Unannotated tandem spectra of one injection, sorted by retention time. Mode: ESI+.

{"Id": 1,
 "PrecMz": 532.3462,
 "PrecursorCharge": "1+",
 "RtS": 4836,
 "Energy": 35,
 "msms": [[342.0402,126],[353.1476,609],[431.3170,260],[458.1779,133],[486.2281,298],[487.5681,197],[497.3372,999],[513.4752,246],[514.4805,764],[515.2570,259]]}

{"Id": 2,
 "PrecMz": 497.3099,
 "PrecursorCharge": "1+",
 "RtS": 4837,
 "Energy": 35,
 "msms": [[243.2546,113],[261.2693,214],[335.3672,999],[341.3252,88],[351.2900,210],[369.2764,220],[443.4326,349],[461.4841,212],[478.8245,249],[479.5349,604]]}

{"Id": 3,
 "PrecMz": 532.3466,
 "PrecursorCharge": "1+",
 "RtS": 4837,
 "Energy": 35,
 "msms": [[353.2942,760],[416.2703,173],[471.4279,142],[486.4075,153],[491.1196,151],[496.8788,190],[497.4958,999],[513.4910,397],[514.5262,703],[522.8312,279]]}

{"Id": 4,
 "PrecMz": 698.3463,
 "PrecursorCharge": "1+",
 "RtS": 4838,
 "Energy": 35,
 "msms": [[391.3868,198],[423.4351,103],[448.3792,11],[466.3236,30],[551.3962,177],[569.3868,999],[623.4476,218],[679.9935,45],[680.7150,44],[681.5613,22]]}

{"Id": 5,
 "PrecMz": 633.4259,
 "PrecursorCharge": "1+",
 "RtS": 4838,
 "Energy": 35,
 "msms": [[258.1044,32],[466.5380,10],[571.6358,10],[601.4258,999],[614.3524,23],[615.3973,43]]}

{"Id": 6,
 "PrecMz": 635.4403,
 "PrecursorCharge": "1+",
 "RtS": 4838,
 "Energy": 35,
 "msms": [[409.4242,40],[410.3852,18],[425.4211,14],[585.4780,170],[586.5666,78],[603.4356,68],[604.5902,18],[617.4615,999],[618.4682,366]]}

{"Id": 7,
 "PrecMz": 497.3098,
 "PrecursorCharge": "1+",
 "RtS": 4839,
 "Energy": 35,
 "msms": [[243.2357,107],[261.1860,152],[335.3630,999],[351.2049,177],[369.2426,162],[387.3195,117],[443.3209,345],[461.4253,228],[478.5192,199],[479.4445,409]]}

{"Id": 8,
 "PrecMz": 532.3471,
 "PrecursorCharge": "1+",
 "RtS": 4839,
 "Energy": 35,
 "msms": [[261.1741,135],[335.1570,160],[353.2930,731],[486.2120,251],[496.4531,124],[497.4139,999],[513.8847,187],[514.5413,740],[515.3759,148],[523.8962,94]]}

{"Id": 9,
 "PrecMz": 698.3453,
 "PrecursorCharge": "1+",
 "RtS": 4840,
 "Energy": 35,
 "msms": [[391.3531,165],[423.2619,111],[466.3639,21],[551.3960,177],[560.1497,20],[569.4366,999],[623.5060,205],[679.7606,40],[680.5412,57],[681.5593,18]]}

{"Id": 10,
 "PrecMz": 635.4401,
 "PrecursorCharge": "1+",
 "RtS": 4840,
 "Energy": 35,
 "msms": [[195.1719,10],[409.3890,47],[410.3784,13],[585.4409,181],[586.5228,76],[603.3822,57],[604.4116,15],[617.4000,999],[618.4716,350]]}

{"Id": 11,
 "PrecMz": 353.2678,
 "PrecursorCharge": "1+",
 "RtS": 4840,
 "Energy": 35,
 "msms": [[149.0385,31],[163.1714,52],[173.1524,49],[187.1065,32],[243.2644,318],[261.2039,999],[263.2775,43],[279.3349,63],[317.3385,53],[335.2725,571]]}

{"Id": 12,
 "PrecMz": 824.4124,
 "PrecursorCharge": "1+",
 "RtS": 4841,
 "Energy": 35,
 "msms": [[274.1550,261],[346.8803,86],[465.0056,66],[497.2634,65],[635.9525,64],[695.4880,206],[788.3934,128],[803.1577,72],[805.5771,186],[806.4130,999]]}

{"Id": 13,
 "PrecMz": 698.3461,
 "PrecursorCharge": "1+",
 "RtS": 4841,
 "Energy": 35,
 "msms": [[391.3771,176],[423.3113,123],[466.3616,14],[477.3893,24],[551.3839,162],[569.3286,999],[623.3607,227],[679.8236,32],[680.4570,54],[681.4930,11]]}

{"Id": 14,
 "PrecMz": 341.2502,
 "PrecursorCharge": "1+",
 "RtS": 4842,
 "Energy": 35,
 "msms": [[109.0526,24],[121.0500,40],[135.1032,41],[149.0984,19],[161.0172,27],[175.0808,18],[217.1095,18],[231.1966,17],[245.2323,21],[323.2127,999]]}

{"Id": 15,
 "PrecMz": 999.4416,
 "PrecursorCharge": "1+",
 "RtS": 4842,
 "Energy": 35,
 "msms": [[404.2263,184],[473.3067,115],[560.4212,173],[689.4474,173],[707.4451,151],[816.4655,124],[852.4473,388],[963.4602,183],[980.8635,130],[981.4775,999]]}

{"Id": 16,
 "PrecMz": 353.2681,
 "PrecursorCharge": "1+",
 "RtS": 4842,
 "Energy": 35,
 "msms": [[149.1924,37],[163.1575,53],[165.0818,35],[173.0206,45],[243.2357,366],[261.2281,999],[263.2130,40],[279.2699,76],[317.2537,63],[335.2744,601]]}

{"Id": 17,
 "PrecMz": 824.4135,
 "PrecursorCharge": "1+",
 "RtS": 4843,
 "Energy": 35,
 "msms": [[274.1006,154],[448.4297,70],[551.6600,62],[633.2830,63],[667.3239,71],[695.0778,189],[760.5926,69],[788.3578,348],[805.4142,497],[806.3754,999]]}

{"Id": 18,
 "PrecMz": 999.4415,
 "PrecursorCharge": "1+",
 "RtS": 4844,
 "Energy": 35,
 "msms": [[404.3724,106],[542.2552,108],[560.4124,227],[707.4061,263],[852.4031,224],[870.1647,101],[937.6437,101],[963.4178,174],[980.9624,195],[981.6381,999]]}

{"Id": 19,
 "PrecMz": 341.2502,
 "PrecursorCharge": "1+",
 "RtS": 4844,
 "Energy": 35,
 "msms": [[121.0650,28],[135.1074,41],[149.0419,18],[175.1408,19],[231.2269,19],[245.2222,19],[247.2707,52],[299.2895,18],[305.3337,25],[323.2522,999]]}

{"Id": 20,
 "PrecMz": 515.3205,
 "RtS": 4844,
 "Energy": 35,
 "msms": [[325.1749,266],[341.2540,316],[367.3586,230],[381.3316,280],[385.3752,285],[430.1210,244],[479.4304,285],[496.9584,994],[497.5595,999],[506.1967,349]]}

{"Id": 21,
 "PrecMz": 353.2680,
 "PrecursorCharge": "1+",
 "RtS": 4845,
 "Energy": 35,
 "msms": [[163.1256,51],[173.1509,63],[243.2609,350],[261.2142,999],[263.2321,42],[279.3457,71],[311.1404,44],[317.3387,59],[334.7413,75],[335.3492,549]]}

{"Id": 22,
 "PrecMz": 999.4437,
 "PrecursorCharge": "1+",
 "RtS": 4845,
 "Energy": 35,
 "msms": [[404.2794,123],[542.3026,143],[560.3651,234],[689.4535,138],[707.4324,224],[834.3990,103],[852.5516,260],[963.4818,282],[980.8743,130],[981.4810,999]]}

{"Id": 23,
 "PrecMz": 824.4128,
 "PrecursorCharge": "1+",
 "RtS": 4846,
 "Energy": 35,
 "msms": [[274.1499,290],[567.1194,117],[695.3227,125],[760.7078,114],[779.5524,128],[788.0656,233],[788.7662,149],[800.9520,108],[805.6420,655],[806.4234,999]]}

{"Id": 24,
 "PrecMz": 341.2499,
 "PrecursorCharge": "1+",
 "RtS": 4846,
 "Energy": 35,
 "msms": [[109.1200,27],[121.0885,33],[135.0419,34],[147.0312,24],[149.0805,20],[161.0336,24],[231.1283,21],[247.2737,48],[323.2782,999],[341.2528,23]]}

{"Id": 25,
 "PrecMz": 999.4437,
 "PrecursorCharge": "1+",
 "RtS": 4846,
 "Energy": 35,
 "msms": [[404.3222,138],[542.3718,108],[560.3920,246],[689.3259,139],[707.3009,264],[834.4027,99],[852.4062,246],[963.3998,236],[981.4697,999],[982.6023,310]]}

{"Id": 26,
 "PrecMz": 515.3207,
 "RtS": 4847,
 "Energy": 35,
 "msms": [[237.0999,221],[331.3118,201],[399.3436,220],[404.4880,249],[471.4059,275],[479.2568,348],[488.4889,259],[496.8480,999],[497.4846,695],[498.1320,328]]}

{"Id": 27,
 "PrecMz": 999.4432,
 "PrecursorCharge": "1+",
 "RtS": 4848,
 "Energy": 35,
 "msms": [[473.2594,116],[542.3003,115],[560.2881,184],[689.4167,145],[707.3480,223],[834.4152,124],[852.4301,252],[963.4493,161],[981.4977,999],[982.6301,327]]}

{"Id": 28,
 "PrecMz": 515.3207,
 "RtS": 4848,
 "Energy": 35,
 "msms": [[176.1706,176],[309.3257,148],[311.3295,203],[334.7225,172],[335.8002,189],[401.3842,147],[479.3848,237],[492.7213,139],[497.3470,999],[505.7043,253]]}

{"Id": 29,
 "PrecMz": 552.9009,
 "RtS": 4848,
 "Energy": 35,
 "msms": [[397.2652,158],[405.2417,999],[406.2497,181],[409.3604,124],[423.2700,174],[492.0424,154],[506.8200,108],[521.6431,329],[534.2498,715],[535.3265,468]]}

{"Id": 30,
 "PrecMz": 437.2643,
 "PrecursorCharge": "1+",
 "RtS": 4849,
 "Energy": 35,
 "msms": [[209.1232,34],[239.1231,72],[388.3768,39],[391.3070,171],[392.2838,34],[401.4051,34],[405.3019,999],[418.3442,124],[419.2928,207],[420.1991,34]]}

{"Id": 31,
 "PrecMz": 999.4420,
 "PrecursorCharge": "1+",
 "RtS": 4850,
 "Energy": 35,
 "msms": [[404.2945,115],[560.3439,166],[689.3829,121],[707.3733,194],[834.3756,109],[852.4962,299],[870.3921,101],[963.5005,182],[981.4558,999],[982.4847,418]]}

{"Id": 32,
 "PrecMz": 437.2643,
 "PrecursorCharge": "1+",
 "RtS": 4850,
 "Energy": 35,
 "msms": [[209.1242,37],[239.1351,37],[308.2788,62],[374.2632,28],[387.3400,42],[391.3235,133],[401.3435,33],[405.3145,999],[418.3440,135],[419.2900,179]]}

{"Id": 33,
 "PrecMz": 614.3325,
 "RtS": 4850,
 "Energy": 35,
 "msms": [[311.2205,283],[425.2867,266],[483.3893,309],[517.5313,284],[546.0369,260],[549.7305,344],[569.5423,260],[577.9898,301],[595.3895,456],[596.3392,999]]}

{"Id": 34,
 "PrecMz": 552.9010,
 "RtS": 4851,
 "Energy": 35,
 "msms": [[374.2131,172],[397.2860,109],[405.2676,999],[406.2111,118],[423.3015,266],[477.3145,164],[478.5222,83],[506.4364,113],[534.3195,388],[535.3646,267]]}

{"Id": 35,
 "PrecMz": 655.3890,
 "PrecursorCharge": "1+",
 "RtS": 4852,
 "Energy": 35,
 "msms": [[466.8781,162],[574.4246,193],[581.1168,159],[586.5037,158],[594.6418,141],[597.6129,153],[609.3311,166],[618.5891,156],[636.5651,999],[637.5070,992]]}

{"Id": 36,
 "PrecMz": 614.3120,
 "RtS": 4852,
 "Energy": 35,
 "msms": [[324.0127,299],[347.2925,300],[425.3273,368],[554.2156,289],[569.4167,312],[581.5428,261],[584.4464,322],[585.4527,278],[595.5724,999],[596.4865,967]]}

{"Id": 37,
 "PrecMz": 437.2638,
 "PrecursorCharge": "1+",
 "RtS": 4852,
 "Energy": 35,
 "msms": [[209.0776,45],[308.2107,55],[387.2461,45],[388.3627,30],[391.3540,70],[401.2778,23],[405.2882,999],[418.3437,99],[419.2873,120],[420.3041,33]]}

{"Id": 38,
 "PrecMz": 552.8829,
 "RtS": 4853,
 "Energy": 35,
 "msms": [[275.1506,124],[374.3383,252],[397.3908,153],[403.4133,236],[405.3080,999],[406.4884,152],[477.3534,211],[479.3923,181],[534.4066,888],[535.4446,416]]}

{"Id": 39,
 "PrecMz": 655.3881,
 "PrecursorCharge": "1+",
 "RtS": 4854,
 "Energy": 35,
 "msms": [[399.4375,92],[412.4551,111],[425.8909,202],[431.1763,110],[507.4743,126],[557.4841,190],[597.7725,168],[622.9730,171],[636.5554,999],[637.5989,674]]}

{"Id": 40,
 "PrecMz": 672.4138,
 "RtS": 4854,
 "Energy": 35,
 "msms": [[441.9937,220],[453.7289,172],[483.7068,212],[572.8122,238],[608.5542,206],[615.6796,191],[630.7319,340],[653.7173,507],[654.4952,999],[663.1672,277]]}

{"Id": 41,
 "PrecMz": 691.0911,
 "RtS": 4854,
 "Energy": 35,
 "msms": [[287.3141,302],[444.0467,305],[545.7418,356],[617.3825,398],[627.2681,400],[630.4368,462],[647.5768,517],[656.7815,356],[672.3203,999],[673.3303,982]]}

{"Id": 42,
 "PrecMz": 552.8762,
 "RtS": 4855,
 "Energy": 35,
 "msms": [[374.4225,170],[382.2970,160],[403.3903,143],[404.3113,226],[405.2413,999],[477.4622,156],[495.4725,139],[520.3994,176],[534.3195,640],[535.3177,400]]}

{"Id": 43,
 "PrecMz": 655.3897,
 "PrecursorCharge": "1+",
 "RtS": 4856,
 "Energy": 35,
 "msms": [[525.5731,167],[539.2976,117],[567.6960,138],[577.5400,128],[619.3826,231],[622.9691,189],[627.2527,152],[636.6758,999],[637.4165,439],[638.6317,133]]}

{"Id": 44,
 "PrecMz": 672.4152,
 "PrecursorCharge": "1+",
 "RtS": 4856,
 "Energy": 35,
 "msms": [[417.3577,360],[470.2723,313],[518.5626,293],[530.2022,269],[626.5225,265],[628.1412,401],[653.7159,999],[654.5496,874],[655.6026,380],[658.3513,544]]}

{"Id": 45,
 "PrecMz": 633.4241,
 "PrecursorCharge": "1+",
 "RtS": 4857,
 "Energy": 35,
 "msms": [[195.1836,18],[409.3781,104],[425.2091,21],[470.3099,14],[478.4263,16],[584.6110,117],[585.5593,292],[602.4079,265],[603.4866,164],[617.4449,999]]}

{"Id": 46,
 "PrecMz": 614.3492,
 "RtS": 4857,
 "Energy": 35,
 "msms": [[460.3865,245],[477.8682,236],[512.0452,282],[541.6972,267],[549.7576,232],[568.6517,368],[571.7030,247],[595.3492,999],[596.4377,975],[605.8682,403]]}

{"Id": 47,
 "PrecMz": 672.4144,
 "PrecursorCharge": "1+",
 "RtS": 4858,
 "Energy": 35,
 "msms": [[221.9956,111],[331.3377,203],[527.5584,170],[555.9531,124],[583.4760,112],[626.5522,246],[636.8910,157],[640.1393,188],[654.2491,999],[655.4151,199]]}

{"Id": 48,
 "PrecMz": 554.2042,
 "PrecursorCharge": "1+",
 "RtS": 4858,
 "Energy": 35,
 "msms": [[210.0270,105],[344.0854,873],[360.2153,537],[386.1887,961],[402.2444,999],[428.2009,145],[494.2801,254],[508.4124,152],[512.2930,303],[536.3488,520]]}

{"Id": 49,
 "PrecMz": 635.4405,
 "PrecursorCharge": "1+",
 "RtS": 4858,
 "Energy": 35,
 "msms": [[409.3703,122],[423.4758,18],[425.4308,15],[584.7519,85],[585.5448,308],[602.3932,178],[603.4579,169],[617.4919,999]]}

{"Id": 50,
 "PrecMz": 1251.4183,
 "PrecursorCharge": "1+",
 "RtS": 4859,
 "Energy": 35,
 "msms": [[785.2943,236],[913.1471,280],[946.7764,300],[992.9612,307],[1048.7849,184],[1091.8716,386],[1207.7849,202],[1214.8932,359],[1232.6438,999],[1233.3521,698]]}

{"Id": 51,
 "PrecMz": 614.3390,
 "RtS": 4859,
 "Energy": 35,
 "msms": [[369.2801,183],[425.3495,168],[462.6515,183],[484.2057,241],[525.3852,237],[553.6827,202],[569.4651,250],[581.5302,175],[595.4223,688],[596.3486,999]]}

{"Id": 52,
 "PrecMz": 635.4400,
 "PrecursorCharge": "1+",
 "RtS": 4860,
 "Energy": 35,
 "msms": [[409.3769,98],[423.4941,11],[425.2501,10],[584.7958,54],[585.4717,326],[602.4691,101],[603.4784,100],[617.4167,999]]}

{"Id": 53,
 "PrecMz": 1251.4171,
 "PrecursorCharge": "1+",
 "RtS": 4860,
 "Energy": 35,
 "msms": [[621.9977,355],[709.1829,597],[769.4563,236],[781.6904,415],[854.7987,188],[1097.3977,425],[1098.2358,633],[1098.8906,695],[1122.5739,999],[1157.8416,788]]}

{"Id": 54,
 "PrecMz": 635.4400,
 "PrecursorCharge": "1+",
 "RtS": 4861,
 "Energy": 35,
 "msms": [[195.1923,14],[409.2800,119],[410.4344,24],[576.4647,14],[585.4832,271],[586.4864,115],[603.3705,134],[604.4992,45],[617.4556,999],[618.4450,375]]}

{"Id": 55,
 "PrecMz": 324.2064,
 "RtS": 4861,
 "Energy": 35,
 "msms": [[212.1260,32],[268.1609,999],[306.1967,12]]}

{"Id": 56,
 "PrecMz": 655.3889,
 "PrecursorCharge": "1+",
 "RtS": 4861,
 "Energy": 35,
 "msms": [[308.9203,195],[393.1738,223],[451.8761,294],[530.4020,473],[578.1760,217],[623.4193,328],[637.7604,999],[638.5858,878],[639.5928,291],[643.6924,227]]}

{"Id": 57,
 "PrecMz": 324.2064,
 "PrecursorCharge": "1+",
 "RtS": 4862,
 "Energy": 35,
 "msms": [[212.1656,36],[268.1815,999],[306.2064,13]]}

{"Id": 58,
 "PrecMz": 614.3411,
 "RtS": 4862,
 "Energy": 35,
 "msms": [[351.3957,285],[391.4484,270],[423.4543,296],[425.1525,356],[449.3160,251],[567.5632,329],[577.7532,419],[595.2776,999],[596.3077,912],[597.2281,398]]}

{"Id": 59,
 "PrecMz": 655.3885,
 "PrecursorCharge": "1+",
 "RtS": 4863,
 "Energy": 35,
 "msms": [[406.8480,147],[490.4081,181],[536.0472,189],[583.4001,146],[596.3666,223],[611.7845,157],[627.5091,182],[637.5802,956],[638.5576,999],[639.5683,352]]}

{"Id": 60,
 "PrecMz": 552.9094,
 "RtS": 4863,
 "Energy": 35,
 "msms": [[251.1854,135],[374.1323,384],[405.2919,999],[406.2912,189],[495.3019,155],[507.4068,147],[534.5165,888],[535.5220,393],[536.4823,158],[543.4648,195]]}

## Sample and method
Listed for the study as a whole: Petroselinum crispum, blank sample
Acquired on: LTQ-FT (Thermo Fisher Scientific)
Sample: organism: Petroselinum crispum; cultivar: Paramount; tissue: root; treatment: cultivation shelf grown
Study: LC-MS analysis of parsley
Repository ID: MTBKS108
